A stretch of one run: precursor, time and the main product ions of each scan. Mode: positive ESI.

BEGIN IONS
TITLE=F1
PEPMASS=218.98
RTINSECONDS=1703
56.9655 37
69.0704 32
81.0704 22
89.0601 53
95.0859 24
119.0855 31
131.0013 22
136.9308 266
141.9583 20
145.1010 22
147.0325 75
149.0116 21
154.9413 999
155.0011 26
159.1165 25
161.0117 22
163.9465 25
172.1197 27
172.9519 850
173.0482 62
173.1322 40
177.9572 78
190.9623 83
191.0586 171
195.9675 57
201.1266 24
201.1634 21
END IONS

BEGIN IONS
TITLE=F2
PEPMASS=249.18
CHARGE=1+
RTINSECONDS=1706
56.9655 23
79.0548 23
84.9601 48
95.0859 24
118.0778 196
133.0647 27
133.1010 54
145.0169 27
150.0674 117
160.1244 96
161.0958 999
162.0992 99
166.9587 35
176.1194 77
179.9903 60
184.9693 192
185.9699 22
189.0907 34
202.9799 47
203.1062 45
227.0759 39
231.1013 54
END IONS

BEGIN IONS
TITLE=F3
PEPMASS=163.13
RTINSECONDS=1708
56.9655 36
57.0706 99
69.0341 45
73.0290 28
82.0142 630
83.0859 35
84.9601 31
85.0288 41
89.0601 242
99.0443 26
100.0246 999
105.0337 559
106.0370 31
107.0704 45
107.0857 31
117.0699 25
118.0349 62
119.0541 44
121.0647 34
121.9578 22
123.0403 100
139.9818 43
145.0168 23
145.0645 62
147.0802 31
END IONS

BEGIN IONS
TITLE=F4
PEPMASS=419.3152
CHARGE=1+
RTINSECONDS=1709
57.0706 189
71.0861 420
85.1016 188
108.0445 223
118.0864 29
149.0231 999
150.0264 76
195.0281 42
214.9171 48
232.9277 39
397.0879 25
END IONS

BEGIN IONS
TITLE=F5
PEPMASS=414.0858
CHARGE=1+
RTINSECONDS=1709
56.9655 29
72.0813 25
74.0970 23
84.9601 467
91.0546 38
101.0709 24
102.9704 122
120.9808 31
129.0546 34
171.1166 31
186.9222 23
196.9518 28
199.1113 27
214.9171 71
232.9278 34
239.0734 133
255.0688 24
257.0844 999
258.0876 124
275.0945 371
276.0993 24
283.0637 297
285.0784 58
289.1060 66
291.7813 33
301.0739 730
302.0776 97
319.0842 228
320.0872 26
327.0526 23
342.9567 23
345.0640 32
373.0587 141
391.0688 524
392.0731 79
409.0805 83
END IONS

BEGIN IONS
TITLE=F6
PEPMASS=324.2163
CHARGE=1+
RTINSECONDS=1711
57.0706 115
69.0705 31
81.0703 28
84.9601 271
95.0858 36
102.9705 136
119.9604 30
120.9809 51
149.0230 999
150.0263 71
233.1055 30
289.1062 26
END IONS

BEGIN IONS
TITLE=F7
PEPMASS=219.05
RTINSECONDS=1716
56.9655 48
69.0705 21
81.0703 25
89.0601 51
95.0858 26
119.0855 24
134.0044 22
136.9308 221
141.9583 23
147.0325 72
148.0202 27
154.9413 999
155.0012 23
159.1165 36
162.0358 32
172.1195 25
172.9519 840
173.0481 56
173.1320 34
177.9572 72
190.9622 92
191.0587 142
195.9677 48
201.1270 24
219.0535 26
END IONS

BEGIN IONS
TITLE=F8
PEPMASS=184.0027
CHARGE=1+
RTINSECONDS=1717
56.9655 28
69.0341 59
81.0704 31
84.9601 999
95.0859 33
98.9845 78
101.9501 44
102.9705 264
105.0337 34
107.0857 21
113.9638 158
119.9604 51
119.9877 27
120.9809 58
121.1012 28
123.0804 27
125.9862 371
127.0154 23
137.9708 38
141.9584 41
143.9966 106
147.0802 32
END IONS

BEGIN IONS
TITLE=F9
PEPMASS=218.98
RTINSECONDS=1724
56.9655 42
57.0706 23
69.0704 29
81.0703 27
89.0600 67
95.0857 21
105.0701 21
109.1012 22
113.0597 20
119.0854 34
131.0012 40
136.9308 221
145.1009 27
147.0325 69
149.0119 22
154.9412 999
155.0010 21
159.1165 38
161.0537 26
172.9518 751
173.0114 22
173.0481 54
173.1319 31
177.0065 23
177.9572 80
178.0750 25
184.0564 24
190.9622 75
191.0585 134
195.9675 55
201.1267 29
201.1633 24
END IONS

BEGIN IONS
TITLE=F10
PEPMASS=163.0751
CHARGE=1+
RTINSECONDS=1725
56.9655 24
57.0706 99
69.0341 53
73.0290 28
82.0142 710
83.0860 50
84.9601 141
85.0288 49
89.0601 290
91.0545 24
99.0442 27
100.0246 999
102.9705 37
105.0337 649
105.0700 25
106.0370 41
107.0704 49
107.0857 31
117.0699 32
118.0349 71
119.0540 41
121.0647 35
121.9579 27
123.0402 92
139.9818 46
145.0169 25
145.0644 81
163.0750 423
END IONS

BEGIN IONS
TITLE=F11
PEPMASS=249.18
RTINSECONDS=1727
56.9655 28
79.0547 28
81.0703 24
84.9601 48
95.0858 32
105.0033 26
105.0701 20
118.0777 211
133.0646 25
133.1010 60
143.0853 20
145.0170 28
150.0672 122
156.9746 21
159.0804 29
160.1244 96
161.0957 999
162.0990 107
163.0272 27
166.9587 42
175.1114 22
176.1192 82
179.9903 49
184.9692 215
184.9997 25
185.0481 22
185.9701 29
189.0906 35
202.9797 41
203.1062 55
227.0758 42
231.1010 84
END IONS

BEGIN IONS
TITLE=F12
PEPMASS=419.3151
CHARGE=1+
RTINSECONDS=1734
57.0706 175
71.0861 353
85.1016 174
108.0445 132
149.0230 999
150.0263 57
195.0285 47
214.9171 26
232.9276 28
END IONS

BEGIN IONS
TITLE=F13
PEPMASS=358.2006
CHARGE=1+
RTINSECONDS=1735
57.0706 30
69.0705 23
71.0861 35
81.0705 22
84.9601 24
86.0968 104
87.0445 307
91.0546 999
92.0579 32
95.0858 29
109.1013 22
115.0391 334
116.0423 24
128.0706 25
149.0231 679
150.0267 23
154.9413 104
161.0959 62
162.0991 57
172.9426 35
172.9519 88
195.0283 253
196.9517 90
213.1846 25
214.9177 29
214.9627 89
230.8895 60
234.8983 26
236.9401 22
243.0536 30
248.9000 58
249.1846 31
250.1879 163
256.9742 28
341.0924 299
342.0965 35
END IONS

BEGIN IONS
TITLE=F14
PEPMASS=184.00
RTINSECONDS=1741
69.0341 76
81.0703 29
83.0496 23
84.9601 999
95.0858 39
98.9844 85
101.9501 62
102.9705 299
105.0337 47
107.0857 21
109.1013 34
113.9637 178
117.9798 26
119.9604 73
119.9877 24
120.9808 64
121.1011 26
123.0804 24
123.1168 24
125.9861 388
127.0153 29
137.0958 36
137.9707 48
141.9583 54
143.9965 123
165.0907 57
END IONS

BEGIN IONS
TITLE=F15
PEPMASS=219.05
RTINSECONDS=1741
56.9655 30
81.0704 24
84.9602 20
89.0601 58
95.0858 26
119.0857 24
136.9309 228
141.9583 25
145.1010 20
147.0326 75
154.9413 999
155.0012 28
155.0718 22
159.1165 23
161.0120 24
172.9520 810
173.0120 24
173.0481 67
173.1323 39
177.9573 75
190.9623 80
191.0587 142
195.9677 53
201.1637 20
219.0536 31
END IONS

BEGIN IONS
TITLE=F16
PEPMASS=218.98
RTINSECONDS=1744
56.9655 28
69.0704 25
81.0703 21
89.0600 47
95.0858 28
119.0853 25
131.0013 29
136.9308 214
141.9583 24
145.1006 21
147.0324 87
149.0119 24
154.9412 999
155.0013 27
159.1166 27
161.0115 24
172.9518 845
173.0114 20
173.0480 61
173.1320 41
177.9571 78
178.0745 20
190.9621 93
191.0585 170
195.9676 58
201.1115 24
201.1266 20
END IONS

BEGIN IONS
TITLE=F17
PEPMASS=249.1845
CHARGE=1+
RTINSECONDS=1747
79.0547 29
81.0703 37
84.9601 47
95.0858 28
101.0599 22
117.0699 28
118.0776 214
123.1166 23
133.0645 33
133.1009 59
145.0169 29
150.0672 133
155.0719 49
156.9743 23
159.0800 40
160.1243 102
161.0957 999
162.0990 104
163.0274 22
164.0772 66
166.9586 48
168.0614 47
176.1192 66
177.0667 58
179.9903 54
184.9692 252
185.0959 27
186.0721 36
189.0905 43
202.9795 61
203.1061 59
209.0652 29
227.0758 82
231.1009 83
245.0868 22
249.1840 34
END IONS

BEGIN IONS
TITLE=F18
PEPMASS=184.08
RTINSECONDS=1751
69.0340 29
81.0703 24
84.9600 999
95.0858 20
98.9844 32
101.9500 40
102.9704 282
107.0856 27
109.1012 24
119.9603 45
119.9876 24
120.9807 66
121.1010 28
123.1167 20
125.9860 399
137.0957 20
137.9706 28
143.9964 115
165.0905 33
END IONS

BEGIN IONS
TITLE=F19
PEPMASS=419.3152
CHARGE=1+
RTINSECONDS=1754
57.0706 197
71.0861 383
85.1016 179
108.0445 128
149.0230 999
150.0264 51
181.0490 26
340.1063 25
END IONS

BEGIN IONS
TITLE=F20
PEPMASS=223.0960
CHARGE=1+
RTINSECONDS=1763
141.9583 23
149.0230 999
150.0262 72
159.0311 32
168.0363 101
177.0424 24
177.0541 136
END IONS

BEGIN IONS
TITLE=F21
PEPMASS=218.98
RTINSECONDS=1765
56.9655 32
69.0705 24
81.0703 32
89.0601 46
95.0858 25
109.1013 21
119.0855 29
131.0012 21
131.0854 21
136.9309 226
141.9582 27
144.0072 31
145.1008 22
147.0326 76
148.0202 21
154.9413 999
155.0719 43
159.1166 35
164.0772 40
168.0615 26
172.9519 814
173.0481 52
173.1322 68
177.0065 21
177.0668 20
177.9572 79
190.9622 85
191.0587 139
195.9677 54
201.1633 22
END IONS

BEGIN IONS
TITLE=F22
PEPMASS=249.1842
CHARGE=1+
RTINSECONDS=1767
79.0548 29
81.0703 72
84.9601 47
95.0858 33
118.0777 202
123.1167 44
131.0853 33
133.0646 32
133.1009 58
145.0171 30
150.0672 134
154.0640 30
154.9414 32
155.0720 95
159.0563 30
159.0801 67
160.1243 102
161.0957 999
162.0990 112
163.0693 47
164.0773 110
166.9586 46
168.0615 121
176.1194 71
177.0668 194
179.9902 57
184.9692 237
185.0958 32
186.0721 69
187.0275 45
189.0905 51
202.9798 47
203.1060 71
231.1009 99
231.1373 86
249.1841 30
END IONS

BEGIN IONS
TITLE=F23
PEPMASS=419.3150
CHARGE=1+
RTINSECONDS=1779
57.0706 166
71.0861 339
85.1016 177
108.0445 103
149.0230 999
150.0265 78
167.0336 20
181.0491 27
209.0437 22
214.9173 21
END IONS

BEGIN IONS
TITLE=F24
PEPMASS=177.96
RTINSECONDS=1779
59.0498 97
119.0855 23
128.9506 28
131.0853 36
149.0230 999
150.0263 129
159.1165 57
END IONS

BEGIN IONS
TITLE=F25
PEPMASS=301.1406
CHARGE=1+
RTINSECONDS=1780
70.0657 35
81.0704 66
84.9601 50
95.0858 41
109.1013 39
149.0230 37
159.1165 37
172.9424 47
173.0594 47
173.1322 49
177.9477 38
190.9152 39
195.9584 55
205.1220 58
215.0583 46
215.1062 999
218.9101 160
219.8973 97
223.1114 39
229.1219 66
236.9205 105
236.9402 113
237.9079 111
241.1582 301
242.1616 41
243.1374 65
254.9523 58
257.1896 50
261.1481 47
265.1584 82
269.0439 627
270.0472 98
283.0597 161
283.1687 158
285.1843 803
301.1404 223
END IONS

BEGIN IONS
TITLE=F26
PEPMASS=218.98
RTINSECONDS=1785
56.9655 27
69.0704 27
81.0704 32
89.0601 45
95.0858 20
105.0699 21
107.0857 22
119.0854 33
131.0013 24
136.9308 241
145.1009 23
147.0325 73
154.9413 999
155.0719 34
159.1165 37
161.0119 22
164.0773 36
168.0612 23
172.9519 805
173.0482 69
173.1321 73
177.0063 25
177.0668 29
177.9572 64
178.0018 21
188.0773 29
190.9621 80
191.0586 153
195.9675 44
197.0827 21
201.1632 26
END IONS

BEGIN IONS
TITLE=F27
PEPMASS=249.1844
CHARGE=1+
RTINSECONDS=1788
79.0547 28
81.0703 57
84.9601 38
95.0858 32
109.1013 28
118.0777 209
123.1167 38
125.9862 33
133.0645 27
133.1009 45
145.0169 40
150.0672 128
154.0641 35
155.0719 92
159.0562 35
160.1244 92
161.0957 999
162.0990 98
163.0273 28
163.0693 67
164.0772 121
166.9587 32
168.0615 144
176.1193 76
177.0668 182
179.9903 58
184.9692 191
186.0722 66
187.0270 35
189.0904 40
202.9797 40
203.1063 52
231.1011 63
231.1374 137
232.1410 28
249.1841 36
END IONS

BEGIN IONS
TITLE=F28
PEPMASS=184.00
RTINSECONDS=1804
60.9584 50
67.0548 20
69.0341 87
81.0704 30
83.0496 27
84.9601 999
85.0288 24
95.0858 41
98.9844 126
99.0443 22
101.9501 43
101.9844 32
102.9705 290
105.0337 40
107.0857 31
109.1013 42
113.9637 150
119.9604 57
119.9876 31
120.9808 67
121.1011 31
123.0804 32
123.1168 32
125.9861 424
127.0153 47
137.0958 43
137.9707 32
141.9584 47
143.9965 125
165.0907 64
167.1063 20
END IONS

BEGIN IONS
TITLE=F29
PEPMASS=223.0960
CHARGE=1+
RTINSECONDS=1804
113.9636 22
141.9582 26
149.0229 999
150.0261 77
159.0310 54
168.0363 182
177.0420 38
177.0540 135
END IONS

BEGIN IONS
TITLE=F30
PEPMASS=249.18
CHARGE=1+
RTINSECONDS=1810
81.0703 91
84.9601 40
95.0859 49
109.1013 30
118.0777 201
123.0805 29
123.1168 56
131.0853 31
133.0645 31
133.1009 44
145.0170 29
146.0666 44
147.0800 28
150.0673 124
154.0642 46
155.0719 134
159.0561 38
160.1244 81
161.0957 999
162.0991 94
163.0693 73
164.0773 161
166.9588 35
168.0616 199
172.0750 33
176.1192 78
177.0668 290
179.9902 43
184.9693 176
186.0721 103
187.0274 46
189.0907 43
202.9798 41
203.1062 47
231.1010 57
231.1375 155
END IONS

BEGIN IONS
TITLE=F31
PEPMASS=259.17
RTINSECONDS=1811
95.0858 24
136.9309 159
147.0326 25
154.9413 749
171.0801 45
172.9426 122
172.9519 715
173.0482 57
173.0957 41
175.1115 38
177.9480 45
177.9572 222
185.0959 21
189.0907 37
190.9529 37
190.9624 69
191.0586 169
195.9583 87
195.9678 173
199.1114 400
200.1146 48
212.1191 34
219.0536 150
241.1581 999
242.1615 160
259.1687 93
END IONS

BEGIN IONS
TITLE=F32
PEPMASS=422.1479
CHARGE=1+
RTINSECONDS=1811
84.9601 126
91.0547 21
102.9705 53
245.0691 38
271.1002 27
273.1156 144
274.1188 22
275.1307 39
289.1103 158
290.1136 27
291.1260 844
292.1293 115
293.1417 29
307.1208 54
309.1365 388
310.1394 66
317.1050 195
318.1082 43
327.1463 39
335.1152 999
336.1188 165
353.1258 976
354.1293 148
358.1310 23
363.1086 29
371.1366 781
372.1400 122
376.1417 27
381.1210 69
END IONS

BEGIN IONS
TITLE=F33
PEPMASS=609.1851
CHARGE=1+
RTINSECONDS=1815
209.0440 177
233.1532 35
249.1014 43
277.0965 999
278.1003 133
285.0092 44
289.0967 76
321.0852 76
333.0856 130
334.0909 56
355.0691 37
401.1018 29
401.1487 79
409.1185 46
427.1283 258
428.1325 38
END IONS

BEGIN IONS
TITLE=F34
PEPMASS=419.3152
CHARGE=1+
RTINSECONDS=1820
57.0706 181
71.0861 382
85.1016 195
108.0445 97
149.0230 999
150.0264 61
END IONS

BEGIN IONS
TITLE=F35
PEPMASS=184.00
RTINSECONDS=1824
60.9583 39
69.0341 83
81.0704 29
83.0496 25
84.9601 999
93.0702 22
95.0858 45
98.9844 130
101.9500 57
101.9843 23
102.9704 275
105.0336 43
107.0856 25
109.1013 31
113.9637 148
119.9604 58
119.9876 28
120.9808 61
121.1011 25
123.0803 36
123.1167 28
125.9861 395
127.0153 44
137.0958 23
137.9707 32
141.9583 45
143.9965 116
165.0906 35
END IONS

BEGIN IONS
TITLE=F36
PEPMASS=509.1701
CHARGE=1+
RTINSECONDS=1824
185.0704 31
249.1028 43
250.1093 37
261.1017 36
277.0966 999
278.1043 705
279.1081 77
415.1280 151
416.1313 23
509.1691 36
END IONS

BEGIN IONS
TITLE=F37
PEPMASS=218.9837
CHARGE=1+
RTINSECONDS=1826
56.9655 29
57.0706 25
69.0704 29
81.0703 41
89.0601 61
95.0858 25
109.1012 31
119.0855 39
131.0012 30
131.0853 27
136.9308 231
145.1008 35
147.0325 78
148.0200 32
154.0638 25
154.9412 999
155.0718 50
159.1164 45
162.0356 25
163.0693 29
164.0772 69
172.9518 817
173.0480 62
173.1321 89
177.0065 29
177.0907 26
177.9572 78
182.0772 45
188.0771 90
190.9622 82
191.0586 156
195.9675 48
197.0822 34
201.0538 36
201.1271 24
201.1631 31
END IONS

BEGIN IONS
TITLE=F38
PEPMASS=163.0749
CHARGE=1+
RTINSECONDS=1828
57.0706 88
82.0142 621
83.0859 39
84.9601 51
89.0600 237
100.0245 999
105.0336 467
105.0700 34
106.0369 29
107.0704 39
117.0699 20
118.0348 67
119.0539 37
123.0401 112
139.9817 26
145.0643 40
163.0748 298
END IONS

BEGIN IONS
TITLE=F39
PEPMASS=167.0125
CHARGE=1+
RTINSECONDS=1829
84.9600 999
93.9843 23
102.0220 24
102.9704 317
111.0206 22
120.9807 76
125.9860 140
143.9964 36
END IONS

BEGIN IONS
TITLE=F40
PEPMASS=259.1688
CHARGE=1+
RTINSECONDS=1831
136.9308 134
154.9412 523
171.0799 39
172.9426 75
172.9518 457
173.0481 42
173.0957 44
175.1113 28
177.9478 35
177.9572 160
185.0956 28
190.9528 24
190.9622 52
191.0586 105
195.9582 51
195.9677 127
199.1112 377
200.1145 51
212.1192 33
213.1273 20
219.0535 106
241.1579 999
242.1613 168
259.1685 82
END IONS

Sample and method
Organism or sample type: Aspergillus wentii
Mass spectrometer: Q Exactive
Title: FAC-MS A terreus
Repository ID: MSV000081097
